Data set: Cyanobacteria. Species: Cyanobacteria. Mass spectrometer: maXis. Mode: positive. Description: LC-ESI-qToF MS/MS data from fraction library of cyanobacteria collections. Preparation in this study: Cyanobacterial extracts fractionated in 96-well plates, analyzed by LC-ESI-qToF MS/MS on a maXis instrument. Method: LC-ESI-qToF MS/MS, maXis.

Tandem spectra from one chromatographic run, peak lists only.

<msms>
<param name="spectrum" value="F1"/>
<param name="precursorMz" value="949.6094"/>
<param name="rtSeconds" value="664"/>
<mass_to_charge>503.2516 534.2313 535.2401 535.2593 551.2235 584.2537 593.2722 611.2529 615.2408 639.2403 653.2623 671.2697 707.2979 947.5443</mass_to_charge>
<int>22 56 28 39 29 33 100 59 46 28 32 52 30 27</int>
</msms>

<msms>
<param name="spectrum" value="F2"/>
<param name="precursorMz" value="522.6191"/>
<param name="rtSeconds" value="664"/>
<mass_to_charge>143.0857 153.0886 223.1509 226.8555 229.1543 241.0671 242.0716 243.1172 245.1342 259.1606 436.2773 506.4575 519.3679 520.5764</mass_to_charge>
<int>81 69 66 75 68 85 71 100 69 64 71 86 71 76</int>
</msms>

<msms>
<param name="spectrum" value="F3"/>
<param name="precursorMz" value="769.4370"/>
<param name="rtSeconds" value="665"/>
<mass_to_charge>123.1113 161.0947 176.1440 178.0482 237.1072 251.2352 283.1776 298.2440 496.2946 500.3867 517.2760 726.3619 766.5038 767.4059</mass_to_charge>
<int>28 28 29 27 35 26 29 24 31 40 26 26 26 100</int>
</msms>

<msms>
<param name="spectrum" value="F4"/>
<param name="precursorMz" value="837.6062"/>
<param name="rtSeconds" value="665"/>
<mass_to_charge>134.1066 301.0911 385.1872 403.2745 429.1724 438.4965 458.2028 523.3320 583.2574 595.3431 665.4223 769.3959 771.4957 772.5043</mass_to_charge>
<int>62 70 60 52 95 61 72 100 51 53 65 54 77 84</int>
</msms>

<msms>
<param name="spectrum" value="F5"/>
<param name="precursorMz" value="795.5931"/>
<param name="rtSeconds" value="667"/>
<mass_to_charge>313.2704 497.3077 498.3009 500.3917 539.3147 726.4797 778.6301 791.5193 792.4883 792.5350 792.5529 792.5748 793.4336 793.5388</mass_to_charge>
<int>11 19 13 9 17 9 9 9 20 18 12 18 18 100</int>
</msms>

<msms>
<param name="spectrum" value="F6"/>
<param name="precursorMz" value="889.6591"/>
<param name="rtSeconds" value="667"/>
<mass_to_charge>226.9453 339.2238 495.1100 495.2783 522.5964 576.2184 609.3279 610.2616 611.2500 753.5308 819.5586 886.5705 886.6503 887.5600</mass_to_charge>
<int>64 48 58 47 53 54 55 95 53 70 51 100 72 57</int>
</msms>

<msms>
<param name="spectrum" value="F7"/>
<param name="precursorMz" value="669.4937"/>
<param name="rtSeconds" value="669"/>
<mass_to_charge>201.1602 226.9425 391.1879 413.2737 640.4406 647.2555 662.4160 665.1539 665.9395 666.4244 666.4828 667.4109 667.7793 667.9799</mass_to_charge>
<int>52 53 54 66 57 56 77 54 61 79 53 100 67 52</int>
</msms>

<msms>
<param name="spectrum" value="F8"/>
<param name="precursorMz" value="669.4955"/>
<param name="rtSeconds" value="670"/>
<mass_to_charge>126.0658 173.1587 253.1096 272.1903 503.2996 583.3990 625.2500 643.7271 666.4316 666.6274 667.4137 667.4947 667.9235 667.9797</mass_to_charge>
<int>38 44 43 38 50 54 38 39 43 41 72 47 50 100</int>
</msms>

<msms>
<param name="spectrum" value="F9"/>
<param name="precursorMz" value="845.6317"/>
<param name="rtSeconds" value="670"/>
<mass_to_charge>147.1204 200.9545 259.0778 378.3109 504.1813 572.2232 617.5112 755.5415 756.5378 775.5291 777.5729 779.5667 781.5470 843.5717</mass_to_charge>
<int>58 63 58 66 65 61 85 81 100 70 73 83 82 93</int>
</msms>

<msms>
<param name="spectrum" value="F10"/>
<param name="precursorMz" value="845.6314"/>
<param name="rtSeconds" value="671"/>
<mass_to_charge>367.0884 471.2710 536.1672 569.1895 617.5070 644.4537 756.5391 778.5296 779.5549 780.5870 814.5721 842.4829 843.5505 843.6325</mass_to_charge>
<int>35 31 34 33 34 33 35 37 87 38 32 53 100 40</int>
</msms>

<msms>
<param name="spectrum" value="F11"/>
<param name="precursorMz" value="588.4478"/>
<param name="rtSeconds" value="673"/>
<mass_to_charge>121.1036 217.2508 239.9863 264.0829 265.0904 308.1075 310.1254 311.1281 347.2246 529.1308 585.4540 585.5452 586.4491 586.5271</mass_to_charge>
<int>13 12 11 100 11 11 90 16 10 10 47 11 45 11</int>
</msms>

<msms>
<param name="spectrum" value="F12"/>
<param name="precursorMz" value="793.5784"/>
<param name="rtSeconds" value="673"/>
<mass_to_charge>273.1398 319.2234 426.1372 452.1191 469.1219 497.3085 498.3103 502.1574 520.1693 521.3051 537.3074 763.6131 791.4681 791.5320</mass_to_charge>
<int>19 28 17 20 32 100 70 19 37 29 28 20 20 69</int>
</msms>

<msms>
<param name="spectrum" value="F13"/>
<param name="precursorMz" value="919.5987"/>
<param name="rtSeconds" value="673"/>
<mass_to_charge>477.2606 491.2361 507.2650 520.2748 525.2159 543.2236 564.2606 565.2488 592.2651 604.2707 623.2940 639.2754 646.2839 917.5712</mass_to_charge>
<int>64 63 60 57 86 52 88 60 64 100 56 53 53 88</int>
</msms>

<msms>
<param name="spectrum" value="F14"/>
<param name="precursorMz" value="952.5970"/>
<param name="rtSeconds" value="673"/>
<mass_to_charge>253.1379 543.2252 586.2017 587.2156 615.2433 616.2501 617.2441 640.2489 643.2023 652.2794 671.2714 677.2415 949.5685 950.5635</mass_to_charge>
<int>13 14 14 16 100 48 48 12 18 14 18 15 42 33</int>
</msms>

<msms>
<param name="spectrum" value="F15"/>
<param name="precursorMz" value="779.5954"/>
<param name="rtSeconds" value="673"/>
<mass_to_charge>195.0069 245.2591 251.9867 277.1440 279.0955 335.1714 367.2066 388.3239 524.3327 568.3400 628.3386 761.5506 777.5490 777.6688</mass_to_charge>
<int>26 24 25 24 21 22 32 22 21 22 24 21 100 25</int>
</msms>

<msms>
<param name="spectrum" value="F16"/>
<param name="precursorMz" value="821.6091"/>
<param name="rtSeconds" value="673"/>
<mass_to_charge>249.1012 283.2635 336.2662 345.1917 345.2504 523.3231 539.3192 629.4289 659.5222 802.6171 818.5188 818.5921 819.5052 819.5654</mass_to_charge>
<int>18 18 18 17 17 27 22 41 19 19 26 40 18 100</int>
</msms>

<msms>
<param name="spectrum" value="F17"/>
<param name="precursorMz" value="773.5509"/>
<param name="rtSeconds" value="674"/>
<mass_to_charge>310.3221 314.3472 354.3490 493.3967 494.4014 495.4099 521.4344 522.4395 591.6398 769.7620 770.6069 771.6794 771.7555 773.5421</mass_to_charge>
<int>21 18 23 100 30 24 42 27 48 18 18 56 35 27</int>
</msms>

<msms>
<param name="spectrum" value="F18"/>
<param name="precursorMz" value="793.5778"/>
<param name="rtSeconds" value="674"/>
<mass_to_charge>319.3028 351.2908 462.2710 497.4272 498.4382 500.5148 502.2698 513.2605 520.2946 537.4305 539.3101 709.5723 790.7192 791.7218</mass_to_charge>
<int>53 24 25 100 36 26 45 31 58 42 25 27 25 26</int>
</msms>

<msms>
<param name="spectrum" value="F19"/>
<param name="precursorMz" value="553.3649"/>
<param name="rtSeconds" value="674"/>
<mass_to_charge>147.1485 169.1413 377.4151 385.2491 441.3217 446.8308 472.4831 497.3980 498.4028 499.4021 515.4345 550.7671 551.4907 551.7656</mass_to_charge>
<int>6 5 4 4 11 4 5 100 30 7 5 5 15 8</int>
</msms>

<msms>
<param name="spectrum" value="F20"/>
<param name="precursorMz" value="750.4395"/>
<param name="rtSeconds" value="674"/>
<mass_to_charge>341.2886 471.2463 693.5189 694.5191 709.5519 710.5551 711.5503 712.5513 713.5551 747.0419 747.6830 748.0358 748.6912 748.7599</mass_to_charge>
<int>3 3 6 3 100 39 43 20 4 3 14 4 6 3</int>
</msms>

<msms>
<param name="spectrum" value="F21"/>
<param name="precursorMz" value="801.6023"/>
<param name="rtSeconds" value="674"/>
<mass_to_charge>303.2245 417.4097 444.4023 470.2405 502.2778 503.3106 520.2943 521.2962 521.4517 522.4368 798.6592 799.6750 799.7136 801.6126</mass_to_charge>
<int>24 24 25 57 75 28 25 54 24 30 100 63 70 36</int>
</msms>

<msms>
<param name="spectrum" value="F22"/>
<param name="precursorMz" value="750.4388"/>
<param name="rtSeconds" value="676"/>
<mass_to_charge>309.3825 653.6225 693.6827 694.6827 695.6895 709.7226 710.7257 711.7221 712.7243 713.7265 733.8743 747.8560 747.9207 748.8650</mass_to_charge>
<int>3 4 9 7 7 100 44 49 20 6 3 7 4 6</int>
</msms>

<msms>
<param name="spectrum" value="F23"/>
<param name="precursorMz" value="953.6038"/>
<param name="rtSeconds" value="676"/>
<mass_to_charge>504.4923 534.4817 534.5203 586.4765 593.5610 597.5169 615.5424 616.5436 617.5461 619.5264 675.5935 950.0195 951.0284 952.0447</mass_to_charge>
<int>19 16 16 21 22 15 100 66 33 14 15 34 17 44</int>
</msms>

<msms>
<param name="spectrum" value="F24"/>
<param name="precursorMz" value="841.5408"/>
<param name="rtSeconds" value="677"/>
<mass_to_charge>299.2131 493.5124 494.5208 495.5245 521.5533 533.5521 755.9092 773.8915 774.8995 775.8927 776.9152 795.8831 796.8918 838.9750</mass_to_charge>
<int>4 6 4 5 13 4 9 100 71 14 5 8 5 7</int>
</msms>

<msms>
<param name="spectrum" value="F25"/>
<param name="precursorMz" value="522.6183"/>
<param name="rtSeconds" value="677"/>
<mass_to_charge>195.1567 207.0739 210.2310 246.1921 254.2686 314.6971 336.8260 382.3721 389.0532 419.2860 473.5613 490.5811 519.6670 520.8513</mass_to_charge>
<int>49 45 46 90 46 46 54 79 65 56 100 49 53 70</int>
</msms>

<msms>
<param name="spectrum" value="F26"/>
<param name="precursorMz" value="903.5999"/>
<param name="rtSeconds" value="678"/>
<mass_to_charge>531.4900 538.5124 549.5084 565.5125 566.5212 589.5240 609.5520 625.5662 630.5267 773.8918 883.9554 885.9772 901.9835 902.0594</mass_to_charge>
<int>24 33 29 29 25 26 28 39 19 36 20 21 100 23</int>
</msms>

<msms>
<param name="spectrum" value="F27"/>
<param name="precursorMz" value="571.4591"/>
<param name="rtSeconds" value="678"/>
<mass_to_charge>131.1065 205.2533 214.2591 247.2583 299.3456 305.2841 317.3575 318.3713 362.3423 376.0807 500.4668 568.6938 569.6064 569.7223</mass_to_charge>
<int>22 23 25 24 26 26 100 35 29 21 29 26 55 56</int>
</msms>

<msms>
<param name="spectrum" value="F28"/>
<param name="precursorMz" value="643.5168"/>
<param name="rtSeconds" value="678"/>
<mass_to_charge>243.2898 263.2872 264.2922 317.3616 363.4249 364.4290 389.4263 559.6635 595.4290 599.7111 627.7592 640.7536 641.8400 641.9023</mass_to_charge>
<int>14 20 15 17 100 31 16 28 14 18 20 49 17 21</int>
</msms>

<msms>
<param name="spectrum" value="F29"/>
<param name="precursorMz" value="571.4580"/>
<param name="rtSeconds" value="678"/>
<mass_to_charge>151.1859 195.2150 225.2668 231.2405 243.2431 301.7778 317.3585 369.2941 373.4600 519.4261 568.7010 569.5825 569.7592 569.7904</mass_to_charge>
<int>32 27 27 29 34 28 100 24 31 29 25 44 35 40</int>
</msms>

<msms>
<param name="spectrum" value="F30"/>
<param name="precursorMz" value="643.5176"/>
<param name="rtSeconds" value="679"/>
<mass_to_charge>236.1642 263.2904 264.2919 317.3448 318.3735 328.2916 361.4154 363.4237 364.4256 365.3188 612.2303 640.7490 641.2583 641.7733</mass_to_charge>
<int>19 34 20 28 18 17 19 100 32 17 17 71 31 45</int>
</msms>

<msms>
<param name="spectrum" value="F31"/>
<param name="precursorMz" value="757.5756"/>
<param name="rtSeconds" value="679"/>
<mass_to_charge>461.3871 471.5417 480.4664 531.7062 559.6172 562.6964 695.6812 698.8876 712.7327 713.7311 753.9258 754.7451 754.9813 755.9466</mass_to_charge>
<int>47 39 35 35 36 38 36 37 60 81 64 37 45 100</int>
</msms>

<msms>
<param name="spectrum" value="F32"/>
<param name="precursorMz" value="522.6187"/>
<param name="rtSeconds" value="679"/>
<mass_to_charge>141.1210 241.1860 241.2726 374.4455 451.4995 475.5662 476.5776 477.5685 516.8208 519.6237 519.6683 519.7069 520.8313 522.6113</mass_to_charge>
<int>26 23 25 41 21 100 55 24 22 23 20 24 65 28</int>
</msms>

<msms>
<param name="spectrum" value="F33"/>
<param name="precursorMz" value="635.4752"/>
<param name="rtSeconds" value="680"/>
<mass_to_charge>159.0417 171.1243 210.2019 265.1944 343.3893 357.3839 363.0957 488.6646 591.7474 603.2010 617.8678 629.5652 633.7419 633.8265</mass_to_charge>
<int>67 33 36 34 33 39 100 34 38 32 32 32 45 32</int>
</msms>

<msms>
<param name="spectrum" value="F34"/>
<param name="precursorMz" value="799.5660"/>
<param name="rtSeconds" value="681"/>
<mass_to_charge>227.0615 247.2648 519.5456 520.4222 520.5445 521.5602 522.5701 715.8824 795.8086 795.9243 795.9700 796.8569 797.8153 797.9307</mass_to_charge>
<int>19 14 86 18 17 100 38 17 30 14 17 28 25 17</int>
</msms>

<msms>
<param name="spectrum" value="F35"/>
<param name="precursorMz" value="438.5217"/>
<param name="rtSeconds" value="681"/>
<mass_to_charge>149.1007 194.1821 207.2231 255.2920 261.2710 302.2488 371.3375 435.5205 436.4474</mass_to_charge>
<int>100 64 60 84 62 62 56 67 70</int>
</msms>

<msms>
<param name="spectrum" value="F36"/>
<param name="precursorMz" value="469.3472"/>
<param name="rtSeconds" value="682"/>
<mass_to_charge>127.0989 181.2056 185.1010 239.2397 258.9435 338.7177 353.2908 405.4142 466.7603 467.1973 467.3241 467.7621</mass_to_charge>
<int>21 21 17 19 17 18 24 17 100 13 46 92</int>
</msms>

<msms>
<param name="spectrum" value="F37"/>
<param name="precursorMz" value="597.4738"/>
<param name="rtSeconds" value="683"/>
<mass_to_charge>168.1742 185.2257 227.0737 253.2987 253.3209 259.2929 317.3635 318.3686 321.3076 341.3387 563.6094 592.3593 595.6733 595.7172</mass_to_charge>
<int>25 27 27 34 23 25 100 35 25 24 26 25 90 75</int>
</msms>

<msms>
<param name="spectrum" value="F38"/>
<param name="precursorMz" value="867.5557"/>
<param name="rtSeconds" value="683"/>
<mass_to_charge>307.3018 520.5558 521.5599 540.4167 561.5759 799.9199 800.0349 800.9222 801.9263 802.9500 821.9139 864.0031 864.9583 865.9727</mass_to_charge>
<int>7 12 13 11 8 100 7 39 13 8 7 11 12 26</int>
</msms>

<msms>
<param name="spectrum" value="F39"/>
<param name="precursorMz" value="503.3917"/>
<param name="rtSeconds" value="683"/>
<mass_to_charge>220.1886 225.1814 226.1835 252.9978 263.1891 293.3181 351.2847 479.5516 490.4717 500.7625 501.5040 501.5836 501.6999 501.7599</mass_to_charge>
<int>10 100 8 9 8 10 11 9 9 30 9 14 10 9</int>
</msms>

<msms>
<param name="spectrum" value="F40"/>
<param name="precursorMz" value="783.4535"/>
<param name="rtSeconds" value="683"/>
<mass_to_charge>201.2070 218.2316 295.2973 371.4156 497.3932 498.4005 499.3893 527.4501 699.8928 715.0157 779.9348 781.0031 781.5601 781.7991</mass_to_charge>
<int>11 11 13 12 47 12 56 13 11 11 14 17 17 100</int>
</msms>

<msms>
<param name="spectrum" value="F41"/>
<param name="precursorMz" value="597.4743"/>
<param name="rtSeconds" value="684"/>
<mass_to_charge>131.1225 145.1369 208.1794 227.0059 277.2902 303.2348 317.2840 318.2858 329.1576 410.0133 497.4824 529.2811 595.5253 595.5662</mass_to_charge>
<int>7 10 7 10 8 7 100 14 7 9 9 6 20 24</int>
</msms>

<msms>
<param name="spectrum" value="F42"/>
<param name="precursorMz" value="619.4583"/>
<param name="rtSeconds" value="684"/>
<mass_to_charge>155.1394 245.0750 246.1918 252.1674 325.2897 333.2834 339.2740 340.2737 353.3282 557.5847 616.0082 616.6525 617.5692 617.6266</mass_to_charge>
<int>15 15 18 16 100 15 59 17 15 15 15 24 33 26</int>
</msms>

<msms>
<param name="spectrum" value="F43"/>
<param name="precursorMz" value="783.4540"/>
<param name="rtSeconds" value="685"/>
<mass_to_charge>165.1988 295.2233 417.3201 497.2693 498.2636 499.2679 500.2755 514.3025 644.4927 762.8055 780.6740 781.3724 781.6127 781.6858</mass_to_charge>
<int>16 29 24 42 21 89 17 21 19 21 22 19 100 25</int>
</msms>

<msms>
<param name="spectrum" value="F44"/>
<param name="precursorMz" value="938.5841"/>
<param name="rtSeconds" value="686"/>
<mass_to_charge>494.5540 522.5947 525.2036 589.2545 601.2255 602.2313 603.2286 604.2311 641.2569 642.2593 799.5304 919.5537 935.5712 936.5677</mass_to_charge>
<int>15 19 15 16 100 76 21 14 21 14 15 14 17 14</int>
</msms>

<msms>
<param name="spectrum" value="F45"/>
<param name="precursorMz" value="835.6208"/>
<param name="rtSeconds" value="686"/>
<mass_to_charge>291.1854 346.2383 399.2802 495.2886 537.3341 545.4546 664.4213 707.4400 764.5605 773.5144 800.0105 832.6102 833.5884 833.6238</mass_to_charge>
<int>75 49 46 56 43 45 78 63 60 53 47 100 53 49</int>
</msms>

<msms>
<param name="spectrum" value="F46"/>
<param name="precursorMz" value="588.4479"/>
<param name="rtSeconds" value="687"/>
<mass_to_charge>139.0418 199.1502 206.8910 261.2155 310.1263 311.1314 312.1288 320.2398 351.1483 423.7124 468.0410 585.4605 586.0495 586.5510</mass_to_charge>
<int>6 7 6 7 100 12 6 6 6 6 7 13 6 6</int>
</msms>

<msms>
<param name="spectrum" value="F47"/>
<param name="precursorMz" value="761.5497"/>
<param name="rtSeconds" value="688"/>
<mass_to_charge>127.0778 242.1618 302.1615 470.1272 481.2834 485.1421 486.1611 495.2883 500.3992 507.2899 717.4069 758.4066 759.5111 759.8492</mass_to_charge>
<int>53 53 57 58 71 79 72 66 100 72 60 62 65 55</int>
</msms>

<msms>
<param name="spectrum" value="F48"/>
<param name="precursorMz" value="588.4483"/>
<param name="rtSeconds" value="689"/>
<mass_to_charge>169.0983 205.1616 261.2223 264.0866 271.2105 272.2137 310.1253 311.1275 448.8761 493.3716 501.2637 585.4346 586.4387 586.5193</mass_to_charge>
<int>6 8 8 14 6 6 100 24 6 5 6 12 12 9</int>
</msms>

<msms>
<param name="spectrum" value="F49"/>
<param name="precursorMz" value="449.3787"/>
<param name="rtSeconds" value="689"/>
<mass_to_charge>195.0990 196.1038 226.9457 259.0172 339.2395 357.2010 385.1664 407.2163 427.7782 446.4087 447.2811 447.3351 447.3810</mass_to_charge>
<int>56 40 100 62 50 50 45 45 52 58 49 40 81</int>
</msms>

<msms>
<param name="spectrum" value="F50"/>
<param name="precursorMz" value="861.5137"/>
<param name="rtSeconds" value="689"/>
<mass_to_charge>329.0322 351.2084 504.2713 581.2296 582.2521 583.2545 584.2542 585.2556 586.2406 605.2355 606.2490 654.5073 859.4976 859.5522</mass_to_charge>
<int>35 25 29 28 31 100 26 42 27 48 49 27 52 30</int>
</msms>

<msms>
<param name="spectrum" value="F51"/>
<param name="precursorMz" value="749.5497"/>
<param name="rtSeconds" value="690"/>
<mass_to_charge>427.1012 442.2909 694.3458 709.3789 710.3823 711.3800 712.3822 713.3819 746.4990 746.8452 747.4976 747.5829 747.6459 747.8499</mass_to_charge>
<int>2 3 3 100 52 43 17 3 3 10 4 4 2 8</int>
</msms>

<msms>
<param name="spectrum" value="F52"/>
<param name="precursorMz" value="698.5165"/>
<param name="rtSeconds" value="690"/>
<mass_to_charge>123.0782 199.0375 235.1337 249.1513 294.9469 317.2158 351.1850 417.1136 509.2247 566.8875 607.7228 684.9985 694.5185 696.0192</mass_to_charge>
<int>66 63 85 66 100 63 69 62 60 60 66 66 96 90</int>
</msms>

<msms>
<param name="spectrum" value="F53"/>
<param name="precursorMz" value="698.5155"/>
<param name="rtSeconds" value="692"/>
<mass_to_charge>273.1063 311.2877 361.2202 421.1261 430.9091 569.3686 663.9470 664.9351 691.0056 694.4258 695.4427 695.9998 696.4940 696.6617</mass_to_charge>
<int>52 57 53 54 52 53 56 54 51 51 79 52 100 79</int>
</msms>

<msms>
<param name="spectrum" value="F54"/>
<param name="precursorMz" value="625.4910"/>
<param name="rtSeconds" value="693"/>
<mass_to_charge>107.0826 163.1522 164.1170 201.0867 311.2923 340.3512 421.8702 431.2785 562.3912 622.4784 623.4086 623.4228 623.4568 623.5027</mass_to_charge>
<int>29 31 31 27 39 28 27 41 27 39 42 35 100 46</int>
</msms>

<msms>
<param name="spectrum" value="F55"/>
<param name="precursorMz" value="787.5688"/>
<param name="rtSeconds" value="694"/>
<mass_to_charge>175.1060 259.1733 323.2596 352.2560 379.2590 437.3045 507.2859 508.2931 521.3054 539.2169 755.4877 756.0075 784.4186 785.5379</mass_to_charge>
<int>41 40 74 40 43 43 100 75 97 40 66 40 59 74</int>
</msms>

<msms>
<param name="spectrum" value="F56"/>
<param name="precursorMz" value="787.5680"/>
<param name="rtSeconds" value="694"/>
<mass_to_charge>123.0893 261.1430 507.2926 508.2219 508.2892 521.3105 709.3778 745.6147 755.4842 783.7212 784.4778 785.4803 785.5540 786.0540</mass_to_charge>
<int>30 31 65 36 30 100 35 33 32 39 80 42 50 32</int>
</msms>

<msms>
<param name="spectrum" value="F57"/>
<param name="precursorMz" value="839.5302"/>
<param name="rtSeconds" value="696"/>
<mass_to_charge>313.2654 583.2469 613.4781 614.4813 773.5158 774.5265 775.5287 835.4523 835.5483 836.4689 836.5427 836.6142 837.4737 837.6115</mass_to_charge>
<int>13 11 36 14 16 17 11 15 11 15 13 12 100 14</int>
</msms>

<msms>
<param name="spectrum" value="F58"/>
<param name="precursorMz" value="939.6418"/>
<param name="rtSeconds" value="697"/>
<mass_to_charge>512.1799 586.2300 587.2254 601.2285 602.2285 603.2320 641.2698 659.3674 660.2405 683.3583 805.5854 935.5633 936.5768 937.5780</mass_to_charge>
<int>22 37 30 100 70 22 25 51 34 32 25 52 71 64</int>
</msms>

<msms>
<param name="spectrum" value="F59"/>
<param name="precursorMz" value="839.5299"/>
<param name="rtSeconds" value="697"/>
<mass_to_charge>375.2504 457.1598 581.2319 582.2457 583.2480 613.4773 614.4755 773.5125 775.5285 835.5652 836.5414 836.5772 837.4744 837.5892</mass_to_charge>
<int>15 25 19 14 30 59 14 16 15 15 15 17 100 20</int>
</msms>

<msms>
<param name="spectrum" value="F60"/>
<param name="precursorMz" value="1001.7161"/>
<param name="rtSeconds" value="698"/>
<mass_to_charge>226.9471 606.2398 607.2493 639.2748 659.3660 725.2433 861.4688 862.4756 863.4698 929.4431 939.5916 997.4402 998.4636 999.5296</mass_to_charge>
<int>32 36 33 29 30 32 52 38 49 36 100 31 33 30</int>
</msms>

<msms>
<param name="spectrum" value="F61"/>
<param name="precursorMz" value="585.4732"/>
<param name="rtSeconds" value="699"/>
<mass_to_charge>169.1003 180.1441 189.0993 311.1239 317.2061 484.3385 485.3396 525.1231 528.6863 582.3994 582.4555 582.9077 583.4267 583.6228</mass_to_charge>
<int>33 33 28 29 83 80 56 36 29 42 54 29 100 37</int>
</msms>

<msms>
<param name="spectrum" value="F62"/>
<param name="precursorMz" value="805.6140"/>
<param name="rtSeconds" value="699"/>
<mass_to_charge>158.9673 327.2863 339.2915 360.2568 523.3176 524.2064 524.3134 525.2051 525.3340 643.5237 801.5515 802.5053 802.6281 803.5681</mass_to_charge>
<int>22 30 31 19 100 35 19 19 38 19 37 20 27 34</int>
</msms>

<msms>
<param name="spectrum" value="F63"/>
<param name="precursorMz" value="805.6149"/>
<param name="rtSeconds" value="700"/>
<mass_to_charge>226.9516 227.9634 339.2887 372.2507 474.1695 482.2215 523.3258 523.5842 524.2042 524.3262 525.1998 643.5450 801.5483 803.5398</mass_to_charge>
<int>22 17 21 15 26 17 100 18 23 32 27 18 21 35</int>
</msms>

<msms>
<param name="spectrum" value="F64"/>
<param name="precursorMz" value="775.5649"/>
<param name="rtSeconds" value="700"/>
<mass_to_charge>264.2447 493.2722 495.2911 496.2928 497.3043 519.2870 523.3191 552.3571 771.5826 772.4802 772.5461 772.5718 773.4575 773.5165</mass_to_charge>
<int>12 19 36 11 26 13 47 10 20 23 11 20 13 100</int>
</msms>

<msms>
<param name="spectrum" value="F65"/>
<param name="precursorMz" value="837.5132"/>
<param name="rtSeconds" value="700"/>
<mass_to_charge>158.9627 270.9803 581.2375 582.2349 583.2534 584.2579 613.4784 614.4829 618.4763 767.5332 773.5193 775.5352 833.6130 835.5455</mass_to_charge>
<int>40 36 100 43 92 43 85 32 34 36 53 48 36 39</int>
</msms>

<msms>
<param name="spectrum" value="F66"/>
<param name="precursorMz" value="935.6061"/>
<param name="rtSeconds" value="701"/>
<mass_to_charge>503.2455 504.2441 551.2623 565.2433 567.2595 586.2312 601.2321 602.2300 607.2582 654.2982 931.5842 932.5621 932.6014 933.5762</mass_to_charge>
<int>83 36 45 35 40 41 83 30 38 32 48 49 66 100</int>
</msms>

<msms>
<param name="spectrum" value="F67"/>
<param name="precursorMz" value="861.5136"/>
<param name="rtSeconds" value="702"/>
<mass_to_charge>277.1743 317.2039 323.1942 497.3103 583.2537 605.2313 606.2548 779.5575 792.5438 793.5981 857.5240 859.5112 859.5671 859.6337</mass_to_charge>
<int>28 37 33 33 100 46 31 27 27 35 35 48 55 46</int>
</msms>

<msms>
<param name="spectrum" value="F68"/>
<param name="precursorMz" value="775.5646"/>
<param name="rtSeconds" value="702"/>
<mass_to_charge>173.0573 313.2756 320.2294 475.3134 493.2745 497.3092 519.2914 520.2925 523.3268 530.7581 771.5765 772.4767 773.5184 773.5911</mass_to_charge>
<int>9 23 8 8 14 98 9 13 25 9 17 9 100 15</int>
</msms>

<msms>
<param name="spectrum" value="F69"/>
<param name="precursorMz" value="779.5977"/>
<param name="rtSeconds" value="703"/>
<mass_to_charge>185.0385 239.2325 243.0857 339.2846 497.3060 498.3097 501.3459 523.3208 524.3187 775.5342 776.5373 777.4812 777.5548 777.9784</mass_to_charge>
<int>8 14 9 11 100 24 8 42 19 10 14 11 24 7</int>
</msms>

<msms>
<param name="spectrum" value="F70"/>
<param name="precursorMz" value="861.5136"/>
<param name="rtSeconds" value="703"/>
<mass_to_charge>133.1014 325.2159 329.0193 583.2494 584.2565 585.2463 605.2365 606.2196 607.2495 857.5398 858.5440 858.6122 859.5352 859.6160</mass_to_charge>
<int>40 36 37 79 51 50 100 38 34 40 38 43 60 44</int>
</msms>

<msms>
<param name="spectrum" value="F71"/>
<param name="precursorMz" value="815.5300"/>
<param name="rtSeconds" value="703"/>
<mass_to_charge>95.0907 237.2225 381.1451 469.2806 495.2968 589.4754 590.4792 591.5026 749.1805 749.5142 750.5159 751.5259 753.5359 813.0253</mass_to_charge>
<int>7 7 8 8 20 21 15 13 8 100 27 14 8 7</int>
</msms>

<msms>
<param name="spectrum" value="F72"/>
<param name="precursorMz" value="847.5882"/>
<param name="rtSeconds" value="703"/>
<mass_to_charge>497.3114 498.3148 521.1678 523.3266 766.5770 779.5648 780.5647 781.5739 782.5811 801.5625 803.5525 843.6276 844.0851 844.6077</mass_to_charge>
<int>13 11 10 22 17 100 81 29 15 12 10 10 12 17</int>
</msms>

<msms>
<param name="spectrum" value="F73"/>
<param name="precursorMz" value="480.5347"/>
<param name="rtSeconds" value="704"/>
<mass_to_charge>135.1133 152.9680 165.1231 200.2016 242.2818 254.2852 256.2697 257.2707 286.0838 311.9354 344.2087 412.9701 436.9760 443.3139</mass_to_charge>
<int>69 61 75 71 67 100 74 71 64 74 85 71 66 69</int>
</msms>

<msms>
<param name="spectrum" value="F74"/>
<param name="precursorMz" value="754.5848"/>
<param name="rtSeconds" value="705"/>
<mass_to_charge>215.1355 314.2720 385.2340 474.1664 475.1605 476.1773 477.3787 495.2911 496.2974 497.3032 750.5185 751.5217 752.5254 752.9960</mass_to_charge>
<int>5 8 6 7 6 14 5 16 16 31 100 58 18 7</int>
</msms>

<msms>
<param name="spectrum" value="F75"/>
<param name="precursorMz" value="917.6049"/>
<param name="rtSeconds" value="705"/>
<mass_to_charge>579.2608 589.2422 617.3167 620.2474 621.2526 638.2606 749.5079 750.5041 779.5607 780.5652 781.5690 913.6192 914.6262 915.6143</mass_to_charge>
<int>16 23 15 52 29 34 15 17 100 47 36 47 37 18</int>
</msms>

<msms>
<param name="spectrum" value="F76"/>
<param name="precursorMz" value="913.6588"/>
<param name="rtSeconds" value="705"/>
<mass_to_charge>497.3038 523.3200 589.2281 606.2475 620.2525 621.2471 637.2520 639.2742 773.5127 775.5253 779.5641 780.5623 781.5646 901.5367</mass_to_charge>
<int>29 16 19 18 34 30 18 28 27 20 100 37 24 20</int>
</msms>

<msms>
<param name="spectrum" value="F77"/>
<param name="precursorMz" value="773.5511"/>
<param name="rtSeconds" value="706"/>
<mass_to_charge>313.2726 314.2864 339.2874 473.3165 495.2891 496.3065 497.3076 498.3102 499.3080 517.2789 518.2782 577.5209 771.5128 771.5682</mass_to_charge>
<int>22 21 23 13 30 18 100 28 13 22 14 25 24 44</int>
</msms>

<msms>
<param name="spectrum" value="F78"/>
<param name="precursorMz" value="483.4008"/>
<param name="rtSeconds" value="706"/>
<mass_to_charge>137.0076 227.1341 228.1399 229.2388 256.2216 256.2608 278.1818 340.3612 415.2584 419.7028 480.5106 481.2591 481.3400 481.5123</mass_to_charge>
<int>8 15 8 9 8 17 8 8 10 9 100 21 10 71</int>
</msms>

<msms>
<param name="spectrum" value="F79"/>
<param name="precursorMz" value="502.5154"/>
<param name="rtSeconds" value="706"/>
<mass_to_charge>226.9515 265.7084 271.1436 297.2071 347.2765 356.2567 446.3361 459.2304 459.4308 467.1884 499.3217 500.3050 500.4204 500.5178</mass_to_charge>
<int>24 27 27 25 25 32 30 33 27 32 30 25 24 100</int>
</msms>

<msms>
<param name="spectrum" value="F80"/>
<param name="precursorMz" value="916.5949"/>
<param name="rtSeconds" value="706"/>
<mass_to_charge>494.5713 497.3065 503.2372 523.3168 552.2659 565.2499 566.2418 589.2513 620.2547 638.2612 641.2700 779.5594 780.5671 781.5566</mass_to_charge>
<int>14 13 26 16 19 14 16 16 33 24 21 100 44 16</int>
</msms>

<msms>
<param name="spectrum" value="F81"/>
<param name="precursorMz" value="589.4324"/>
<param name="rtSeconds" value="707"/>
<mass_to_charge>116.0760 239.2314 311.1077 311.2576 312.1134 312.2613 337.2695 366.3489 573.4838 574.4850 586.4992 587.4193 587.4551 587.5018</mass_to_charge>
<int>7 7 100 17 18 13 16 7 12 13 9 17 23 34</int>
</msms>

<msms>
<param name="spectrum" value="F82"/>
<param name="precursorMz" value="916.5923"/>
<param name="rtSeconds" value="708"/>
<mass_to_charge>438.5008 521.2496 551.2534 558.2542 609.2618 620.2512 621.2581 638.2667 639.2723 642.2420 776.5328 779.5615 780.5671 913.5554</mass_to_charge>
<int>19 21 25 17 18 31 17 19 21 18 26 100 49 20</int>
</msms>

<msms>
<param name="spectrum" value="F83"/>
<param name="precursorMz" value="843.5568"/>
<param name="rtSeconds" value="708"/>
<mass_to_charge>495.2882 497.3089 521.3068 524.3302 774.5283 775.5309 776.5347 779.5626 780.5642 797.5114 839.4764 840.4862 841.4998 841.6691</mass_to_charge>
<int>9 13 15 9 9 95 45 100 28 13 12 19 16 12</int>
</msms>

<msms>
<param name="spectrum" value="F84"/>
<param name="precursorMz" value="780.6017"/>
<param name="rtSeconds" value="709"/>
<mass_to_charge>313.2718 339.2837 475.3216 495.2914 496.2955 497.3050 498.3125 499.3112 523.3206 524.3260 525.3305 776.5368 777.5366 778.5491</mass_to_charge>
<int>16 12 10 9 21 100 30 13 56 12 10 79 57 28</int>
</msms>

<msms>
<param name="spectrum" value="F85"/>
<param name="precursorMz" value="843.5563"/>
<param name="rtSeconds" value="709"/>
<mass_to_charge>281.0533 497.3048 523.3179 615.4879 775.5337 776.5328 777.5332 779.5623 780.5663 797.5025 801.5371 839.4953 841.5062 841.5674</mass_to_charge>
<int>8 11 8 15 100 45 8 52 23 8 8 10 14 12</int>
</msms>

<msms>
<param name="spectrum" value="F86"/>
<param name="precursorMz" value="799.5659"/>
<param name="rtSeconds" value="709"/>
<mass_to_charge>339.3010 401.1977 514.1542 517.2895 521.3223 523.3260 524.3256 637.4854 676.4210 713.5786 795.4359 795.5738 797.4319 797.5676</mass_to_charge>
<int>52 35 42 48 36 89 49 41 35 43 35 35 100 78</int>
</msms>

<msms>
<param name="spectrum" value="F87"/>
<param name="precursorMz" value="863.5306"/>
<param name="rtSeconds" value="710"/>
<mass_to_charge>243.1678 317.2029 329.1505 557.2686 569.4219 583.2524 584.2635 589.1933 607.2475 608.2390 744.6693 799.5202 800.5240 861.4836</mass_to_charge>
<int>33 37 33 36 47 94 44 47 74 46 42 58 37 100</int>
</msms>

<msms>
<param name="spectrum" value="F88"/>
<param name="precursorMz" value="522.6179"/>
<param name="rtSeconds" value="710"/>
<mass_to_charge>143.1556 184.9256 275.2187 289.3393 337.3025 393.2602 445.4801 464.5418 479.2417 485.5497 518.9864 519.5896 519.9299 520.7008</mass_to_charge>
<int>56 55 52 89 56 59 55 52 52 63 55 61 75 100</int>
</msms>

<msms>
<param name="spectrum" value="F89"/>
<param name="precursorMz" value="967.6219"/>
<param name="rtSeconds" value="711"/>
<mass_to_charge>611.3962 615.4006 633.3701 638.3860 639.3984 640.3997 641.3894 643.3546 643.4003 837.6724 917.7562 918.7549 963.8118 965.8235</mass_to_charge>
<int>30 23 23 19 100 33 21 16 16 21 19 15 17 25</int>
</msms>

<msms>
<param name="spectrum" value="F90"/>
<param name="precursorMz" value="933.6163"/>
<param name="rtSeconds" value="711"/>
<mass_to_charge>503.3616 504.3662 525.3411 565.3754 572.3970 593.4131 594.4161 595.4282 607.3995 653.4520 693.4594 863.6903 901.7640 931.8120</mass_to_charge>
<int>73 30 25 52 37 34 30 26 33 36 34 33 47 100</int>
</msms>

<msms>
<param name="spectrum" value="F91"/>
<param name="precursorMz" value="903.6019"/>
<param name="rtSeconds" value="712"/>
<mass_to_charge>531.4880 591.5470 608.5469 809.9243 825.9283 826.9288 827.9293 837.8776 853.9444 854.9356 885.9748 886.9780 887.9783 888.9880</mass_to_charge>
<int>13 17 9 9 57 28 12 10 14 24 100 62 16 15</int>
</msms>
